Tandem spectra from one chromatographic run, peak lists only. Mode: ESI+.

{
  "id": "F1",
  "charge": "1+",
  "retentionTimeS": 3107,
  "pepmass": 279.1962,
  "mz": [149.126, 167.135, 201.153, 205.140, 219.126, 223.068],
  "h": [100, 6, 9, 40, 42, 4]
}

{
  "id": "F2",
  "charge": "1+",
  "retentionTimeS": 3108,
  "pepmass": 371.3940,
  "mz": [131.086, 147.152, 240.923, 241.215, 259.261, 282.337, 351.358, 355.130],
  "h": [4, 100, 8, 19, 34, 9, 5, 9]
}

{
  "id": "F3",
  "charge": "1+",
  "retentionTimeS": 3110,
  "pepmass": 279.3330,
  "mz": [149.117, 167.149, 191.117, 201.129, 205.137, 219.167, 221.117, 223.210, 225.180, 232.055, 243.180, 247.179],
  "h": [100, 8, 5, 17, 78, 80, 6, 13, 6, 7, 3, 5]
}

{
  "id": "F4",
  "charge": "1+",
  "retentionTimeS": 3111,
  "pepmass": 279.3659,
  "mz": [149.099, 201.135, 205.093, 219.164, 223.195],
  "h": [100, 9, 57, 87, 10]
}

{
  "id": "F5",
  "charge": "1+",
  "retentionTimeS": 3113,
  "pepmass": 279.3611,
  "mz": [149.134, 201.148, 205.184, 219.147],
  "h": [100, 16, 38, 52]
}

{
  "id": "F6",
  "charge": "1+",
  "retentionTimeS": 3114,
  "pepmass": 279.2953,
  "mz": [149.104, 201.182, 205.122, 219.158, 223.159],
  "h": [100, 8, 40, 72, 8]
}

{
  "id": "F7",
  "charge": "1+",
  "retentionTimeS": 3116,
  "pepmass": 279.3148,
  "mz": [149.136, 197.180, 201.108, 204.215, 205.122, 219.115],
  "h": [100, 3, 5, 6, 33, 37]
}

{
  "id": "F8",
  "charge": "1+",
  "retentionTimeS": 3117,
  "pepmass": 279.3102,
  "mz": [149.144, 150.024, 191.186, 201.103, 204.860, 205.123, 219.132, 223.271, 261.307],
  "h": [100, 5, 5, 10, 12, 34, 41, 3, 3]
}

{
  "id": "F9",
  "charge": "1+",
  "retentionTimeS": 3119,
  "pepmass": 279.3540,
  "mz": [149.111, 201.118, 205.143, 219.158, 223.083, 243.231],
  "h": [100, 14, 39, 42, 4, 4]
}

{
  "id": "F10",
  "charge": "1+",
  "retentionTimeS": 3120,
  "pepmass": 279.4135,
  "mz": [149.129, 201.072, 205.099, 219.169],
  "h": [100, 3, 49, 44]
}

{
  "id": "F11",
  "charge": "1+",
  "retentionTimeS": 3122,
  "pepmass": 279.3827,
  "mz": [149.105, 201.082, 205.115, 219.137, 261.156],
  "h": [100, 8, 42, 60, 3]
}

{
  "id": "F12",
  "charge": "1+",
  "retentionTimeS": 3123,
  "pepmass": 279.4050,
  "mz": [149.114, 201.115, 205.152, 219.115],
  "h": [100, 4, 67, 64]
}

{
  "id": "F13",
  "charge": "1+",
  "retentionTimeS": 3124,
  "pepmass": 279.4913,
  "mz": [149.108, 201.093, 205.113, 219.138, 261.117],
  "h": [100, 14, 35, 72, 4]
}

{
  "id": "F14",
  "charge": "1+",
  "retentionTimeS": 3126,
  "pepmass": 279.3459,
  "mz": [149.120, 201.048, 205.083, 205.202, 219.142],
  "h": [100, 5, 42, 5, 47]
}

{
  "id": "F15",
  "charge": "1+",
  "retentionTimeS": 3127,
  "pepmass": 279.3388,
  "mz": [149.132, 201.073, 205.125, 219.117],
  "h": [100, 10, 54, 78]
}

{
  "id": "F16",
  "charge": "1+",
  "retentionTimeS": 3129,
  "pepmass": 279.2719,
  "mz": [149.142, 201.113, 205.177, 219.124, 223.152, 251.211],
  "h": [100, 9, 50, 59, 10, 5]
}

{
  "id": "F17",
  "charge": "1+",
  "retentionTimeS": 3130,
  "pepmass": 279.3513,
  "mz": [149.107, 167.086, 201.168, 205.119, 215.233, 219.117, 222.994, 251.106],
  "h": [100, 3, 8, 46, 3, 42, 4, 5]
}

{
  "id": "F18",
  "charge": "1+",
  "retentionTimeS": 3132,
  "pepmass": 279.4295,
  "mz": [149.105, 201.087, 205.165, 219.147],
  "h": [100, 9, 53, 64]
}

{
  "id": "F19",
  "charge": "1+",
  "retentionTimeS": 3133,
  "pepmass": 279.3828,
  "mz": [149.108, 191.160, 201.119, 204.086, 205.142, 219.104, 237.271, 247.148],
  "h": [100, 4, 11, 6, 48, 30, 4, 5]
}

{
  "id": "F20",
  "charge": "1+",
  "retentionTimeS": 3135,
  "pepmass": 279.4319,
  "mz": [149.163, 201.147, 205.117, 219.101, 221.229],
  "h": [100, 8, 56, 34, 5]
}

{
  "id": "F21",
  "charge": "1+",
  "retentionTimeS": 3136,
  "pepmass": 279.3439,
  "mz": [149.128, 181.117, 201.100, 204.792, 205.170, 219.131, 223.056],
  "h": [100, 3, 9, 7, 50, 83, 5]
}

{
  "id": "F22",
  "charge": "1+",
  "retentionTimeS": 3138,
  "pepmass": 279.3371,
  "mz": [149.131, 167.063, 201.129, 205.160, 219.115],
  "h": [100, 4, 9, 40, 83]
}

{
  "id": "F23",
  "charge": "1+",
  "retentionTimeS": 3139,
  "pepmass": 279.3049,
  "mz": [149.174, 201.081, 205.162, 219.117],
  "h": [100, 6, 50, 53]
}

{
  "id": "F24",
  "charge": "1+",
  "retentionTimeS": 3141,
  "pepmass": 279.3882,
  "mz": [149.125, 191.187, 201.137, 205.099, 219.139],
  "h": [100, 7, 10, 62, 37]
}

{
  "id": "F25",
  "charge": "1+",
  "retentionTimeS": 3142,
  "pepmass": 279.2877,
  "mz": [149.121, 167.063, 201.198, 205.099, 219.126, 223.025, 256.057],
  "h": [100, 3, 7, 47, 52, 4, 3]
}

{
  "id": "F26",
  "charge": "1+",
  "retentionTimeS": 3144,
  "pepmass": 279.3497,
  "mz": [149.116, 167.148, 191.158, 201.093, 204.775, 205.133, 219.169],
  "h": [100, 4, 6, 13, 3, 37, 49]
}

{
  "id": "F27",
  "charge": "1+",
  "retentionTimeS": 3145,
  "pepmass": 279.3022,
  "mz": [149.123, 173.148, 201.108, 204.824, 205.147, 219.114],
  "h": [100, 3, 8, 12, 30, 83]
}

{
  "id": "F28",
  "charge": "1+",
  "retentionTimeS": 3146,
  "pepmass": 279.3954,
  "mz": [149.108, 191.031, 201.111, 202.211, 204.812, 205.147, 219.112, 223.140],
  "h": [100, 3, 16, 3, 13, 63, 62, 7]
}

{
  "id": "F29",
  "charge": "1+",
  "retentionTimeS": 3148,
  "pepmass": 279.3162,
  "mz": [149.104, 191.077, 204.197, 205.132, 219.131, 223.197],
  "h": [100, 4, 5, 65, 61, 4]
}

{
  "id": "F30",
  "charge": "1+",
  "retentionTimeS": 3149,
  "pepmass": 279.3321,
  "mz": [149.121, 201.133, 205.105, 215.205, 219.132, 223.179],
  "h": [100, 23, 41, 3, 87, 3]
}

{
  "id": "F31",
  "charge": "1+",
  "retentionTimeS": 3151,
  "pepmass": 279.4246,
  "mz": [149.092, 167.196, 191.055, 201.169, 204.934, 205.157, 219.128, 223.151, 233.211],
  "h": [100, 3, 8, 10, 23, 35, 83, 4, 4]
}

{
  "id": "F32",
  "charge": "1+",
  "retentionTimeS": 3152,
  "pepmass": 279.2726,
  "mz": [149.113, 191.025, 201.120, 205.080, 219.110, 243.150],
  "h": [100, 5, 6, 49, 48, 4]
}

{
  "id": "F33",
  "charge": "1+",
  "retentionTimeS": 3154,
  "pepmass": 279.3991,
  "mz": [149.139, 201.089, 204.817, 205.152, 219.143, 221.086, 223.045, 261.169],
  "h": [100, 10, 4, 41, 64, 3, 4, 4]
}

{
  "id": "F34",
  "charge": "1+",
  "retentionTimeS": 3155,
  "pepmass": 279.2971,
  "mz": [111.148, 149.120, 201.122, 205.110, 219.114, 223.086],
  "h": [3, 100, 6, 54, 68, 4]
}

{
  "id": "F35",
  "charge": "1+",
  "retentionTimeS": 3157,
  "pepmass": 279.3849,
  "mz": [149.122, 167.174, 191.129, 201.160, 205.120, 219.109, 261.273],
  "h": [100, 3, 3, 15, 42, 70, 4]
}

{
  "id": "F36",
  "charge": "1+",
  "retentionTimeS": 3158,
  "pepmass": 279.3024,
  "mz": [149.113, 191.097, 201.197, 204.245, 205.156, 219.121, 223.134, 243.146, 261.206],
  "h": [91, 5, 11, 3, 42, 100, 4, 4, 6]
}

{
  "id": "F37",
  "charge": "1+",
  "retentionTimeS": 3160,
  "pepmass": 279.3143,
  "mz": [149.128, 191.172, 201.109, 204.829, 205.104, 205.963, 219.140, 223.091, 261.304],
  "h": [100, 5, 6, 15, 29, 4, 64, 6, 7]
}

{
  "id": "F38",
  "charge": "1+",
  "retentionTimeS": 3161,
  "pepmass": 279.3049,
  "mz": [149.108, 191.117, 201.025, 205.138, 219.132, 223.152],
  "h": [100, 4, 4, 67, 72, 5]
}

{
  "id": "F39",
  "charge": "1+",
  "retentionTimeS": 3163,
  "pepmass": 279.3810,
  "mz": [149.143, 167.076, 201.063, 205.190, 219.108, 223.168, 237.242, 261.274],
  "h": [100, 5, 13, 46, 95, 6, 5, 3]
}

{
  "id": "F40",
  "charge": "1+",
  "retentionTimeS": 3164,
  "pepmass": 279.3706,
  "mz": [149.119, 165.117, 190.148, 201.098, 205.084, 219.108, 223.217, 238.103],
  "h": [100, 3, 4, 10, 68, 85, 4, 5]
}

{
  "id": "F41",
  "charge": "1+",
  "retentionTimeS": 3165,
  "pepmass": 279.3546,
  "mz": [149.126, 167.113, 201.126, 205.112, 219.126],
  "h": [100, 4, 10, 51, 63]
}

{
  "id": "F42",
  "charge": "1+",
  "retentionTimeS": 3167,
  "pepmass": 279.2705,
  "mz": [149.114, 187.211, 191.179, 201.188, 205.130, 219.111, 223.138, 251.148],
  "h": [100, 3, 4, 11, 46, 55, 5, 5]
}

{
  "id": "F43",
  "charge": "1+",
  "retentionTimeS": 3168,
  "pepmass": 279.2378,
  "mz": [149.134, 201.110, 205.142, 219.136],
  "h": [100, 13, 32, 82]
}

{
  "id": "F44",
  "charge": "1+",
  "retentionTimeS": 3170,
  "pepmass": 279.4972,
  "mz": [149.126, 201.083, 205.148, 219.144],
  "h": [100, 7, 42, 38]
}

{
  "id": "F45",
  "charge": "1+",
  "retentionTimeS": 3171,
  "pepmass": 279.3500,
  "mz": [139.117, 149.127, 201.053, 205.104, 215.232, 219.120, 223.242],
  "h": [4, 100, 15, 45, 5, 88, 3]
}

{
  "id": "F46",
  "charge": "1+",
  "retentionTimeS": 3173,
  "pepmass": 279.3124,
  "mz": [149.127, 201.082, 205.190, 219.176, 221.211, 223.209],
  "h": [100, 9, 40, 65, 3, 9]
}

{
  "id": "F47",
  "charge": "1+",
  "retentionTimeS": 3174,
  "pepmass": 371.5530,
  "mz": [147.177, 241.291, 259.290, 355.158],
  "h": [100, 26, 37, 12]
}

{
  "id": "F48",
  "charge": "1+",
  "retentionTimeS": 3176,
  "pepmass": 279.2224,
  "mz": [149.129, 205.112, 219.115, 260.117],
  "h": [100, 30, 54, 4]
}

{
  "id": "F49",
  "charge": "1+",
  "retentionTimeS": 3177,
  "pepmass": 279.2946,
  "mz": [149.128, 201.169, 205.153, 219.134, 223.222],
  "h": [100, 11, 36, 46, 5]
}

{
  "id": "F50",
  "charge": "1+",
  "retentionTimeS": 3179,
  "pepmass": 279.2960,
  "mz": [149.106, 167.127, 201.032, 205.132, 219.139, 223.186],
  "h": [100, 6, 4, 42, 53, 6]
}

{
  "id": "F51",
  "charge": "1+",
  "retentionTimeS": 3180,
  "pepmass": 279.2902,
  "mz": [149.127, 191.158, 201.117, 205.121, 219.140, 223.078],
  "h": [100, 4, 11, 56, 56, 4]
}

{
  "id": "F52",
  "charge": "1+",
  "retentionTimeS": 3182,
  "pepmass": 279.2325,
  "mz": [149.124, 201.143, 205.124, 219.074, 223.172],
  "h": [100, 4, 40, 40, 4]
}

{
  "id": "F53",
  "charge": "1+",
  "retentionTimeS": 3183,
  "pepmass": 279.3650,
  "mz": [149.126, 201.114, 205.146, 215.030, 219.138],
  "h": [100, 20, 57, 4, 94]
}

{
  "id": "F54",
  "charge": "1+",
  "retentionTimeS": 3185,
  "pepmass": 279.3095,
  "mz": [149.121, 191.138, 201.084, 204.826, 205.167, 219.137],
  "h": [100, 4, 6, 6, 24, 52]
}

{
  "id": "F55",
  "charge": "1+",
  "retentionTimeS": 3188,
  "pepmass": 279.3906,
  "mz": [149.125, 201.101, 205.128, 219.120, 261.191],
  "h": [100, 10, 52, 67, 5]
}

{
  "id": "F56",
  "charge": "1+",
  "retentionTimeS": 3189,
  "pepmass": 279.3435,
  "mz": [149.122, 167.211, 201.035, 205.120, 219.096],
  "h": [100, 5, 6, 34, 75]
}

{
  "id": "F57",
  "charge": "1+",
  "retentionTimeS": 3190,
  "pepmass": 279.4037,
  "mz": [149.106, 150.108, 189.180, 205.134, 219.094, 223.256],
  "h": [100, 3, 3, 39, 42, 6]
}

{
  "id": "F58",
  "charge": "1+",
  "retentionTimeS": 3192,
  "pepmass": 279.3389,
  "mz": [149.114, 187.058, 201.035, 205.145, 219.152],
  "h": [100, 4, 5, 29, 48]
}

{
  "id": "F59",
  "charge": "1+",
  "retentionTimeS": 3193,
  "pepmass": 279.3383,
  "mz": [149.129, 201.071, 205.113, 219.087],
  "h": [100, 13, 90, 40]
}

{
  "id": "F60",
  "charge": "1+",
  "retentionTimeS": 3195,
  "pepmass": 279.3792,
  "mz": [149.120, 201.089, 205.152, 219.129],
  "h": [100, 17, 60, 88]
}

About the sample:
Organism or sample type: Chlosyne lacinia
Study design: Plant-insect interaction between Tithonia diversifolia and the butterfly Chlosyne lacinia was profiled by untargeted LC-MS/MS. Extracts of plant leaves and of insect feces, larvae, pupae, butterflies and eggs were compared to follow how plant metabolites are processed.
Method: positive mode, ion trap
Extract: methanol:water 7:3
Title: C.lacinia e T. diversifolia
Tags: LC-MS, Chlosyne lacinia, Tithonia diversifolia
